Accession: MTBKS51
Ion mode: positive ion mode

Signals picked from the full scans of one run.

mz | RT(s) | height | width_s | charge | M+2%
540.452 | 1067 | 9.0e1 | 10 | - | -
397.350 | 1067 | 8.4e1 | 10 | - | -
431.336 | 1067 | 8.3e1 | 15 | - | -
488.403 | 1067 | 8.1e1 | 12 | - | -
433.353 | 1067 | 7.8e1 | 7 | - | -
595.490 | 1067 | 7.3e1 | 5 | - | -
754.636 | 1067 | 7.2e1 | 5 | - | -
512.519 | 1067 | 7.0e1 | 10 | - | -
612.189 | 1067 | 4.1e1 | 6 | - | -
493.447 | 1067 | 1.2e2 | 8 | - | -
335.282 | 1067 | 1.1e2 | 6 | - | -
409.357 | 1067 | 9.5e1 | 27 | - | -
450.401 | 1067 | 7.6e1 | 3 | - | -
367.322 | 1067 | 5.8e1 | 6 | - | -
354.286 | 1067 | 4.6e1 | 4 | - | -
523.855 | 1067 | 4.4e1 | 4 | - | -
630.471 | 1067 | 4.4e1 | 4 | - | -
421.354 | 1068 | 1.2e2 | 13 | - | -
670.598 | 1068 | 1.1e2 | 8 | - | -
678.685 | 1068 | 7.3e1 | 10 | - | -
611.197 | 1068 | 5.3e1 | 4 | - | -
484.830 | 1068 | 9.2e1 | 4 | - | -
445.801 | 1068 | 7.9e1 | 4 | - | -
644.617 | 1069 | 1.1e2 | 6 | 1 | -
468.810 | 1069 | 1.1e2 | 3 | - | -
412.792 | 1069 | 1.1e2 | 3 | - | -
508.835 | 1069 | 9.2e1 | 2 | - | -
647.619 | 1069 | 7.6e1 | 2 | - | -
124.963 | 1069 | 1.1e2 | 2 | - | -
104.011 | 1069 | 1.0e2 | 2 | - | -
275.888 | 1069 | 9.8e1 | 7 | - | -
421.793 | 1070 | 1.2e2 | 4 | - | -
137.969 | 1070 | 6.3e1 | 4 | - | -
199.984 | 1071 | 9.3e1 | 3 | - | -
289.865 | 1072 | 9.7e1 | 7 | - | -
163.996 | 1072 | 5.6e1 | 8 | - | -
242.890 | 1072 | 4.1e1 | 3 | - | -
130.011 | 1072 | 9.8e1 | 11 | - | -
420.790 | 1072 | 4.4e1 | 6 | - | -
272.897 | 1072 | 4.1e1 | 5 | - | -
